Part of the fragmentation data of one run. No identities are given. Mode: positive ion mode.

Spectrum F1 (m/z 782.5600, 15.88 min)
183.9810 100
184.9939 26
186.0106 8
697.5475 30
723.5045 2

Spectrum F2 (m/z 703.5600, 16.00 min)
184.0240 100
184.9934 22
185.9847 5
684.6118 11
685.5775 6

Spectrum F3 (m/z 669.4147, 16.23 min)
325.2617 4
416.2614 4
449.1715 5
479.2856 5
555.2421 6
575.5228 6
595.2000 4
609.5400 4
611.4312 100
613.3696 5
620.3151 4
634.5423 4
651.1794 12
660.4562 4

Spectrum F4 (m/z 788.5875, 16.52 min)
124.9995 3
184.0727 100
250.2509 2
262.2523 16
502.3254 3

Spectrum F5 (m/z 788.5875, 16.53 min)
183.9835 83
262.2299 23
502.3790 23
577.5431 11
603.6503 61
608.5946 53
626.8133 14
647.7405 36
728.5994 10
729.5609 25
730.6666 81
770.6541 22
771.7269 65
788.5898 100

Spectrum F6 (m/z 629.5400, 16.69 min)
203.1350 3
204.1154 3
269.2169 5
270.2040 6
271.2183 2
341.3473 53
342.3033 100
343.2961 54
344.2776 3

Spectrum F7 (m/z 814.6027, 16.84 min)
95.0847 2
146.9814 35
184.0728 15
341.3033 3
342.3066 3
343.3087 2
427.2200 2
513.2349 5
609.4864 18
629.5372 5
631.4674 100
755.4597 14
814.5982 4

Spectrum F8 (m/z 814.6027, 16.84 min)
627.5592 10
628.5881 14
629.5749 84
631.4725 12
755.4739 100
756.5297 4
814.6121 3

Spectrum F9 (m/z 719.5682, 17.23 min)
184.0175 100
184.8416 3
595.5273 28
701.6385 16

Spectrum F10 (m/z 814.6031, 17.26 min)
91.0536 6
135.9036 5
184.0727 100
212.9576 5
341.3060 6
342.3010 5
502.3278 33
503.3309 15
504.3392 15
524.3159 12
525.3185 8
629.5483 9
659.6391 5
814.5969 25

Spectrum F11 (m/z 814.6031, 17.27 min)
184.0574 3
502.3414 10
503.3834 4
504.4009 6
505.4830 3
627.5789 10
628.7544 20
629.5867 100
673.4935 48
674.5419 8
755.5278 6
756.5783 21
779.6158 3
796.6552 3

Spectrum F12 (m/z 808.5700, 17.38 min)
184.0155 100
185.0050 21
186.0895 8
748.4644 8
749.5303 17

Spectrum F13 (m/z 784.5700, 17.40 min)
184.0162 100
185.0091 27
186.0363 11

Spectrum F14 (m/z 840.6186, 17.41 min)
500.4553 4
502.5436 5
599.5637 5
613.7169 4
655.7176 20
657.6977 10
658.6429 4
755.6907 6
780.7104 9
781.6097 21
782.7571 100
804.8364 5
808.6897 9
823.6254 4

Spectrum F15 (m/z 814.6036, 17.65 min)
93.0690 2
95.0847 3
124.9996 3
163.1499 3
184.0727 100
341.3046 5
363.2904 2
500.3124 3
526.3259 2
629.5482 25
673.5241 4
796.5785 3

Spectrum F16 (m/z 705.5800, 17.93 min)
183.9896 100
185.0068 27
186.0020 11
686.6014 3
687.5916 12

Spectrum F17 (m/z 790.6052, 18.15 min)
183.9705 100
504.3846 3
524.3404 7
526.3519 5
605.5133 2
610.6594 5
649.4733 57
731.4786 4
732.5562 36

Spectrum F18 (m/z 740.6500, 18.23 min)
184.0094 100
184.9349 21
185.9389 4
721.6259 15
722.6212 6

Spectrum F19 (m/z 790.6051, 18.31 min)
184.0100 100
506.3793 3
524.4448 7
526.3870 3
605.7173 4
610.7100 3
649.5590 17
662.0729 4
730.6714 4
731.5399 12
732.5983 12
773.7808 2

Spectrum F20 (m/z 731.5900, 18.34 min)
184.0361 100
185.0010 25
186.0322 6
237.0516 4
681.2499 4
682.2253 52
712.6769 5
713.6460 13

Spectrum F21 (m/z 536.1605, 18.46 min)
147.0653 13
149.0445 55
167.0551 8
221.0839 14
223.0633 11
225.0426 5
239.0945 4
281.0505 100
299.0611 75
326.9652 14
341.0169 15
344.9758 21
359.0277 12
415.0359 46

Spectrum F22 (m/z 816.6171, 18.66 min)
184.1283 5
526.3928 3
631.5962 19
675.6061 19
757.6285 2
758.6105 100
799.7101 2

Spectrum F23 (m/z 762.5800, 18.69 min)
124.9995 4
184.0729 100
185.0765 42
186.0772 43
187.0807 9

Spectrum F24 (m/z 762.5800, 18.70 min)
184.0210 100
185.0191 53
186.0114 52
187.0315 11

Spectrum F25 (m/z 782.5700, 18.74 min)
184.0055 100
599.5689 14
722.5148 16
723.6220 94

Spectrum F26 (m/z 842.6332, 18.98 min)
124.9991 2
146.9814 36
184.0726 83
197.9514 2
487.7834 2
496.3744 2
637.5144 18
659.4985 100
668.5226 2
730.7462 2
783.4908 14
817.2177 2

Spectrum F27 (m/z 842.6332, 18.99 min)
184.0519 4
657.6378 5
659.4878 14
782.6171 3
783.5105 100
784.6052 39

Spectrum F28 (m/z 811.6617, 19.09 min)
184.0452 100
185.0123 27
186.0275 13
526.4675 2

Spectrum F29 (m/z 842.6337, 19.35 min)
184.0554 14
550.3967 2
657.6772 5
782.7671 6
783.6112 29
784.6502 100

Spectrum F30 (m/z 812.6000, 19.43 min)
183.9681 100
184.9733 26
185.9670 10

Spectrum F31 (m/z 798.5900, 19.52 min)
184.0032 100
184.9751 23
185.9676 9
657.5422 3
674.6239 2
739.5875 5
754.4909 4
755.5049 12

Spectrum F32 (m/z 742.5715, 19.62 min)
184.0077 100
184.9531 5
480.3337 3
502.3318 10
601.5516 11
602.5188 2

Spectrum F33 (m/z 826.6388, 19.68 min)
184.0239 40
218.0294 9
279.1277 23
462.4723 21
464.3247 23
685.8632 13
764.7316 10
766.5701 12
767.6084 95
768.6600 100
791.6252 10
794.6716 9
797.8286 9
808.9694 10

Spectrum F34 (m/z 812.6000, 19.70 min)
183.9630 100
184.9321 27
185.9769 8
752.4982 3
753.4744 17
769.4980 4

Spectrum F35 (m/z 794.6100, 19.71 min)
184.0595 100
184.9577 6
508.4371 2
611.5754 11
612.5573 4
735.5765 46
736.5013 14

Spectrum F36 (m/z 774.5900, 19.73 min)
184.0111 100
184.9958 30
186.0212 12
385.3347 4
390.3528 14
650.5533 6
715.5599 3
731.5222 3
745.0505 3
756.5781 3

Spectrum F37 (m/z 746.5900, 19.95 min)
184.0323 100
184.9883 20
186.0570 2
605.5398 3
703.5193 18

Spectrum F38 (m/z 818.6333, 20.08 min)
183.9943 20
633.6972 2
677.0659 2
690.2371 3
759.5571 11
760.6109 100

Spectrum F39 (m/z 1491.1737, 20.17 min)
730.6895 2
731.5989 51
732.5880 2
745.6263 3
760.5535 78
761.6196 3
774.5807 9
943.6171 100
944.6024 4

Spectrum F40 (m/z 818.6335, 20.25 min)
183.9660 20
504.4266 2
552.3600 3
633.6038 20
676.9617 2
759.5723 12
760.5877 100

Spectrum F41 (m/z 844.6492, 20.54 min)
184.0540 3
659.6695 11
785.6492 10
786.6390 100

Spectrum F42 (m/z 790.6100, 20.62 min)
124.9994 4
184.0729 100
185.0765 43
186.0772 46
187.0808 10

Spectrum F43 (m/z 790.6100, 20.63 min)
184.0329 100
185.0162 51
186.0364 48
187.0200 13

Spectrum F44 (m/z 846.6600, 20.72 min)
184.0381 65
663.6016 9
759.6953 3
786.6956 4
787.6017 53
788.6801 40
808.6575 100
809.6881 26
828.8492 2
829.8019 2

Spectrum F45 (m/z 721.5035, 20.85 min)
124.9993 2
184.0728 100
185.0763 28
186.0771 18
280.2993 10
281.3023 4
607.3925 2

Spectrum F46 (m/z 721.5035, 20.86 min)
184.0330 100
185.0281 34
186.0064 13
280.3103 8
281.3121 3
478.4637 3
480.4372 4
575.5746 5
580.6438 2
597.6068 11
661.1834 2
663.5870 3
703.7339 3

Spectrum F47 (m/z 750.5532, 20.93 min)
183.9683 100
184.9484 22
359.2082 5
361.1948 8
364.2087 26
387.3186 11
390.2368 53
392.2430 15
609.5472 7
625.5344 53
626.5308 44
706.5043 6
707.5247 15
732.6638 12

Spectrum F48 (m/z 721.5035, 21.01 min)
124.9994 3
184.0728 100
185.0764 22
186.0772 11

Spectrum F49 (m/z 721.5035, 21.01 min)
184.0123 100
185.0034 21
186.0193 11
479.3575 3
480.4070 2

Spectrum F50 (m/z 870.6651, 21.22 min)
133.1149 7
184.0728 100
185.1598 5
260.0651 6
367.9455 6
424.6579 5
492.0919 6
522.2990 6
648.9406 6
700.4330 5

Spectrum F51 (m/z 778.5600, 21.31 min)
385.3350 8
386.3434 16
387.3440 11
389.4009 38
390.3337 100
392.3522 35
393.3454 49
394.3369 26
637.6072 5
760.6497 31

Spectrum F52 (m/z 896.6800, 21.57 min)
492.4263 11
493.3668 3
711.8167 4
713.7147 2
836.7266 6
837.6789 22
838.7025 100
878.6072 4
879.6852 2
896.6812 25

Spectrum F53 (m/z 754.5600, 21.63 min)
361.3281 21
362.3178 25
363.3133 4
392.3902 100
393.3210 97
394.2986 15
735.6298 33
736.6163 11

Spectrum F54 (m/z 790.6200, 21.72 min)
184.0233 100
185.0052 24
186.0062 6
343.2020 3
747.5203 19

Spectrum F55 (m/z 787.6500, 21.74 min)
184.0069 100
184.9929 26
186.0652 8
769.6680 20

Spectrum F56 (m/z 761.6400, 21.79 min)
184.0285 100
185.0027 18
186.0333 2
742.6543 14
743.6923 4

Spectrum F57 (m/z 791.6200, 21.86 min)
124.9994 4
184.0728 100
185.0764 33
186.0771 24
187.0808 2

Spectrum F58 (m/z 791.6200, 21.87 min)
184.0212 100
185.0083 35
186.0114 23
186.9837 3
762.0419 3
762.7628 2

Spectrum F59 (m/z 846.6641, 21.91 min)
184.0593 2
661.7433 24
787.5934 22
788.6295 100
816.2809 2

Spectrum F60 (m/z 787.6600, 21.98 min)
184.0198 100
185.0514 28
186.0447 9
769.7064 19

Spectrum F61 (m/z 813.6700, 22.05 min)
184.0841 100
185.0809 21
186.0749 7
795.7562 24

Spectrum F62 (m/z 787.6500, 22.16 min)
184.0279 100
185.0013 20
185.9936 7
769.6880 16

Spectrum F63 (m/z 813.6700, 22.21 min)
184.0068 100
184.9933 29
186.1115 9
754.6979 3
755.6556 4
795.7927 21

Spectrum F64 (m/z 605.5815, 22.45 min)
299.2887 81
300.2520 4
345.4210 4
346.3646 70
569.6968 6
570.6127 89
586.6752 2
588.0201 14
588.6401 100

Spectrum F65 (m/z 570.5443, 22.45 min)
123.0606 5
135.0453 9
137.0554 6
149.0856 6
151.1833 5
172.1649 4
207.2011 5
225.1879 48
254.2859 25
271.3305 11
272.3014 100
299.2767 44
328.3355 18
496.5627 10

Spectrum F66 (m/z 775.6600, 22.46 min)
184.0240 100
185.0182 29
185.9941 12
757.6654 22

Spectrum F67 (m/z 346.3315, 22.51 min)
95.0355 7
97.0273 10
120.9775 19
135.0119 19
136.0051 6
149.0565 15
158.1501 8
163.0981 7
172.1022 8
253.2449 8
254.2677 59
271.2591 19
272.2647 100
328.3954 7

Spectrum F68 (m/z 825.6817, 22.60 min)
184.0247 100
185.0389 2
764.7108 3
765.7090 15
766.6848 21
796.4086 3
807.7523 20

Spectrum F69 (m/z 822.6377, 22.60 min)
124.9996 3
146.9816 11
184.0730 100
599.5953 2
617.6047 2
638.5834 18
639.5865 89
640.5901 7
762.5760 5
763.5796 36
764.5811 3

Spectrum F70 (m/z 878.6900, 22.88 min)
184.0297 100
185.0007 22
185.9702 4
591.5002 3
694.6075 2
878.6915 10

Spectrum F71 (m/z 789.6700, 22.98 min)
183.9972 100
185.0109 26
186.0427 10
771.6940 21

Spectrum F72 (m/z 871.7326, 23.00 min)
104.1065 6
108.8939 3
184.0727 100
185.0770 10
250.1201 12
266.8161 3
268.1298 27
269.1325 6
368.3576 3
514.1017 3
631.8280 3
688.5267 6
827.0158 3
858.6594 3

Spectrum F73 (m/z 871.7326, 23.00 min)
184.0311 22
250.1558 13
268.1899 70
269.2382 26
569.3918 10
688.5999 55
689.6566 15
780.2639 7
786.9950 15
787.7805 100
811.6018 10
812.7067 60
813.7101 37
853.5719 33

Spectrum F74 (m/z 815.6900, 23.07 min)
184.0195 100
185.0125 27
186.0204 10
797.7236 28

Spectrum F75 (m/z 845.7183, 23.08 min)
184.0721 57
268.2882 21
607.4705 31
630.7905 18
656.6756 25
662.7319 27
683.7793 17
787.7406 19
789.5051 57
790.3734 17
816.1983 42
816.8066 46
827.8042 100
836.5902 28

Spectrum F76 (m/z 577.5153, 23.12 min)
123.0277 2
134.9714 3
137.0167 2
149.0396 2
151.0510 2
165.0591 2
239.1293 13
247.1611 8
265.1983 29
313.2478 12
321.2434 6
503.4948 3
559.5104 1
577.5088 100

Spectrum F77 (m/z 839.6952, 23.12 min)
183.9979 100
778.7170 3
779.6577 16
780.6280 13
821.7412 23

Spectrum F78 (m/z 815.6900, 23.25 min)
184.0389 100
185.0106 26
186.0038 9
796.9927 3
797.7698 24

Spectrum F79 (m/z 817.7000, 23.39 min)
183.9452 100
184.9557 29
186.0033 10
774.6876 2
788.6969 2
799.7513 14

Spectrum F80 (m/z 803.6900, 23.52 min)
183.9922 100
184.9875 27
185.9706 9
785.6763 22

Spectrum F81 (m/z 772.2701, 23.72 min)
147.0655 11
149.0446 48
167.0552 7
184.0731 4
207.0322 17
209.0114 4
221.0841 100
225.0426 64
239.0947 34
281.0507 40
295.1026 22
299.0613 31
355.0696 12
369.1212 8

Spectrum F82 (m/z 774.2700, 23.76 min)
149.0444 59
184.0726 22
207.0320 17
221.0837 100
222.0840 26
223.0799 23
225.0424 69
226.0423 14
227.0392 15
239.0946 34
281.0500 31
283.0482 15
295.1031 17
299.0613 23

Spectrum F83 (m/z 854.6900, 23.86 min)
184.0149 100
184.9782 4
592.5148 2
794.6605 7
795.6245 14
854.6807 7

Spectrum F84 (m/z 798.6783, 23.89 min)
104.1066 2
124.9990 3
184.0728 100
185.0767 10
264.2682 5
265.2716 3
615.6354 2
739.5522 4
747.5055 3

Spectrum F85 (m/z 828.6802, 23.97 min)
183.9961 100
184.8531 2
566.4797 2
632.6092 2
633.6343 2
768.6798 2
798.4449 20
799.3497 13
810.7858 2

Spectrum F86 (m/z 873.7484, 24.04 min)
104.1058 7
175.9661 7
176.7948 5
184.0729 100
185.0763 13
186.0774 7
240.8779 5
269.1333 6
306.7692 5
378.1101 6
482.1974 5
546.5558 5
588.8032 5
857.4018 5

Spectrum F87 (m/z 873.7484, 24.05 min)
184.0297 26
268.0714 35
526.3076 24
574.5608 20
599.6129 32
635.4341 80
690.4842 62
789.7146 31
814.6369 55
815.6919 72
837.6865 44
838.7183 25
855.4952 100
856.1492 40

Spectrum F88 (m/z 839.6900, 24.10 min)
146.9815 8
654.6138 9
655.6175 32
656.6210 85
779.6099 24
780.6125 100
839.6884 22

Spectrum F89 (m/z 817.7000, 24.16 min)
183.9622 100
184.9777 27
185.9572 10
799.6892 25

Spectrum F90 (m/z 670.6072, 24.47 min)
652.7568 100

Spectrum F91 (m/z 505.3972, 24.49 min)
245.0901 10
253.1454 8
387.6996 7
405.2590 8
417.4250 8
429.5054 6
434.6906 9
445.4264 14
446.4481 6
447.3417 13
469.5512 8
487.4186 69
488.4186 22
497.0632 100

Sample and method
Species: Homo sapiens
Instrument: LTQ Velos ETD
Run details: material: blood plasma; clinical group: undiagnosed disease network participant (proband or relative); method: LC-MS/MS lipidomics, positive mode
Dataset: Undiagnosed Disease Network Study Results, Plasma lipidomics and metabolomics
